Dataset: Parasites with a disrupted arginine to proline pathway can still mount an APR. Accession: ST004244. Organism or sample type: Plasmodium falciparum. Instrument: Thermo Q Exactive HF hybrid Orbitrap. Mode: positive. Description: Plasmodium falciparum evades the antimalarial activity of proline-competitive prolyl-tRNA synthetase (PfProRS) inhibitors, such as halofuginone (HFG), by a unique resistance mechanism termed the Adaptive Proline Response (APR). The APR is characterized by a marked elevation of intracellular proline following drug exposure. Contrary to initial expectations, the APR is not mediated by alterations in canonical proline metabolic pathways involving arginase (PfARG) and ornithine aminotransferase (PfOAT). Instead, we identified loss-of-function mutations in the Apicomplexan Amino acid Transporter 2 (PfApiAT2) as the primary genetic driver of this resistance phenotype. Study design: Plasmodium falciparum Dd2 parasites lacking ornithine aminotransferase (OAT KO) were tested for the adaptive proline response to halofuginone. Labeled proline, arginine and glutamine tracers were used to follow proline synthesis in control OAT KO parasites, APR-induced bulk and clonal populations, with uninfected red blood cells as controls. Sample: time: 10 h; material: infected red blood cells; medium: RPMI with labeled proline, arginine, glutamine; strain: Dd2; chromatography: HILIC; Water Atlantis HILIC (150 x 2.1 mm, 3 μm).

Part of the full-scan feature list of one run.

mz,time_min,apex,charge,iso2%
764.541,5.21,2.3e6,1,-
549.487,5.21,2.1e6,1,6
788.541,5.21,1.8e6,1,-
597.487,5.21,1.7e6,1,-
773.531,5.21,1.4e6,1,-
771.514,5.21,1.3e6,1,-
563.502,5.21,1.1e6,1,7
747.516,5.21,1.1e6,1,-
794.590,5.21,1.1e6,1,14
337.273,5.21,6.7e5,1,-
777.563,5.21,6.2e5,1,31
493.388,5.21,5.5e5,1,-
313.273,5.21,5.1e5,1,-
587.502,5.21,5.0e5,1,-
629.550,5.21,4.9e5,1,-
467.372,5.21,4.6e5,1,-
797.530,5.21,4.6e5,1,-
493.292,5.21,4.4e5,1,-
547.471,5.21,3.7e5,1,-
745.500,5.21,3.6e5,1,-
762.525,5.22,6.1e5,1,-
738.526,5.22,3.6e5,1,-
268.103,5.23,2.2e6,-,-
158.027,5.24,1.7e6,-,-
669.179,5.25,4.9e5,1,38
196.169,5.25,2.5e6,-,-
186.221,5.25,2.0e6,-,-
616.175,5.25,1.3e6,1,-
165.113,5.25,5.6e5,-,-
199.188,5.25,5.3e5,-,-
102.128,5.25,3.4e5,-,-
158.027,5.26,2.0e6,-,-
216.085,5.26,1.2e6,-,-
141.000,5.26,7.9e5,-,-
163.133,5.27,4.9e5,-,-
283.174,5.27,4.0e5,-,-
118.065,5.28,8.7e5,-,-
158.027,5.28,2.0e6,-,-
239.105,5.29,3.9e5,-,-
100.075,5.29,3.1e6,-,-
196.169,5.29,2.7e6,-,-
186.221,5.29,1.5e6,-,-
300.201,5.29,5.2e5,1,-
199.188,5.31,5.5e5,-,-
100.075,5.31,3.1e6,-,-
250.987,5.31,1.4e6,-,-
80.948,5.31,3.8e5,-,-
196.169,5.33,2.8e6,-,-
158.027,5.35,2.2e6,-,-
269.976,5.35,4.1e5,-,-
137.046,5.36,3.3e6,-,-
100.075,5.36,3.2e6,-,-
279.093,5.36,1.1e6,-,-
102.128,5.36,3.9e5,-,-
100.075,5.38,3.0e6,-,-
527.402,5.40,4.0e5,2,-
100.076,5.40,3.0e6,1,-
100.075,5.41,3.1e6,-,-
279.093,5.41,1.0e6,-,-
158.027,5.42,2.2e6,-,-
216.085,5.42,1.2e6,-,-
228.107,5.42,4.2e5,-,-
172.133,5.44,8.8e5,-,-
100.075,5.44,3.2e6,-,-
196.169,5.44,3.1e6,1,-
118.065,5.44,9.0e5,-,-
74.096,5.44,7.0e5,-,-
195.088,5.44,6.1e5,1,-
265.003,5.44,5.0e5,-,-
236.114,5.44,4.0e5,-,-
100.075,5.46,3.1e6,-,-
137.046,5.46,1.8e6,-,-
158.027,5.47,2.1e6,-,-
100.075,5.48,3.2e6,-,-
216.085,5.48,1.2e6,-,-
141.000,5.48,7.8e5,-,-
250.987,5.48,2.1e6,-,-
284.098,5.49,2.3e6,1,-
296.045,5.50,5.0e5,-,-
284.098,5.51,1.9e6,-,-
100.075,5.52,3.1e6,-,-
195.088,5.52,6.0e5,-,-
165.113,5.52,4.2e5,-,-
158.027,5.54,2.2e6,1,-
195.088,5.54,5.4e5,-,-
74.096,5.54,5.4e5,-,-
776.557,5.55,2.9e6,1,-
774.541,5.55,1.1e6,1,-
549.416,5.55,4.6e5,2,-
780.588,5.55,3.0e6,1,-
153.060,5.55,3.6e5,-,-
158.027,5.57,2.2e6,-,-
141.000,5.57,7.6e5,-,-
174.038,5.57,5.1e5,-,-
782.594,5.57,3.8e5,-,-
778.573,5.57,2.7e6,1,-
118.065,5.57,8.1e5,-,-
750.541,5.58,3.5e6,1,-
186.221,5.58,5.4e5,-,-
748.525,5.58,1.5e6,1,-
158.027,5.59,2.2e6,-,-
790.536,5.59,9.6e5,1,-
344.227,5.59,6.4e5,-,-
100.075,5.60,2.8e6,-,-
100.075,5.61,2.8e6,-,-
118.065,5.61,7.5e5,-,-
153.054,5.61,4.2e5,-,-
794.568,5.61,2.0e6,1,-
792.552,5.61,1.9e6,1,-
174.038,5.61,1.8e6,1,-
325.087,5.61,5.7e5,1,-
796.584,5.61,5.2e5,1,-
74.096,5.61,4.9e5,-,-
782.605,5.62,3.5e5,1,16
100.075,5.62,2.7e6,-,-
216.085,5.63,1.1e6,1,-
141.000,5.63,6.9e5,-,-
728.558,5.63,5.3e5,1,-
136.062,5.63,4.2e5,-,-
74.096,5.64,4.5e5,-,-
730.574,5.64,6.1e5,1,11
754.536,5.64,4.5e5,1,-
762.504,5.64,4.0e5,1,-
82.279,5.64,3.5e5,-,-
702.542,5.65,8.6e5,1,11
726.543,5.65,5.7e5,1,-
771.571,5.65,4.6e5,1,18
186.221,5.65,4.0e5,-,-
158.027,5.66,1.6e6,-,-
198.185,5.67,3.7e6,-,-
196.169,5.67,2.6e6,-,-
118.065,5.67,6.9e5,-,-
136.062,5.68,2.6e6,1,-
174.038,5.68,9.1e5,-,-
82.726,5.68,4.0e5,-,-
732.552,5.69,1.5e6,1,11
730.537,5.69,9.3e5,1,-
79.836,5.70,5.2e5,-,-
100.075,5.71,2.4e6,-,-
196.169,5.71,2.5e6,-,-
79.836,5.71,8.2e5,-,-
577.518,5.71,5.2e5,1,9
79.837,5.71,4.8e5,-,-
79.612,5.71,4.3e5,-,-
728.521,5.71,3.8e5,1,-
712.490,5.71,3.5e5,1,-
79.947,5.71,3.5e5,-,-
141.000,5.72,6.4e5,-,-
158.027,5.73,1.8e6,-,-
141.000,5.74,5.9e5,-,-
704.521,5.74,1.6e6,1,10
74.096,5.74,4.0e5,-,-
702.505,5.75,4.3e5,1,-
100.075,5.75,2.7e6,-,-
688.489,5.75,1.1e6,1,-
692.522,5.76,5.7e5,1,12
74.096,5.76,4.3e5,-,-
196.169,5.77,2.9e6,-,-
100.075,5.78,2.9e6,-,-
339.288,5.78,8.4e5,1,3
686.474,5.78,5.4e5,-,-
662.474,5.78,8.7e5,1,-
196.169,5.78,2.9e6,-,-
300.289,5.78,1.4e6,1,3
195.088,5.78,4.8e5,-,-
788.541,5.79,2.5e6,1,-
279.093,5.79,9.6e5,-,-
786.526,5.79,9.5e5,1,-
270.315,5.79,7.0e5,1,-
174.038,5.79,4.7e5,-,-
784.510,5.79,3.6e5,-,-
199.188,5.79,5.5e5,-,-
158.027,5.80,2.0e6,-,-
790.558,5.80,1.1e6,1,10
216.085,5.80,9.9e5,-,-
141.000,5.80,7.2e5,-,-
100.075,5.81,2.7e6,-,-
74.096,5.82,5.3e5,-,-
358.367,5.83,2.6e6,1,2
732.552,5.83,2.4e6,1,11
762.526,5.83,8.4e5,1,5
299.161,5.83,4.0e5,-,-
286.310,5.84,1.6e6,1,1
730.537,5.85,5.9e5,1,-
199.188,5.85,5.6e5,-,-
100.076,5.86,2.8e6,-,-
242.284,5.86,8.4e5,1,-
279.093,5.87,1.0e6,-,-
194.154,5.87,3.4e5,-,-
244.263,5.87,1.9e6,1,-
340.393,5.87,1.6e6,1,4
388.253,5.88,6.0e5,1,-
196.169,5.88,3.1e6,-,-
100.075,5.88,2.9e6,-,-
124.087,5.88,2.7e6,-,-
198.128,5.88,7.6e5,1,-
330.336,5.89,3.9e5,1,-
279.093,5.91,9.8e5,-,-
112.050,5.91,5.3e5,-,-
195.088,5.91,5.1e5,-,-
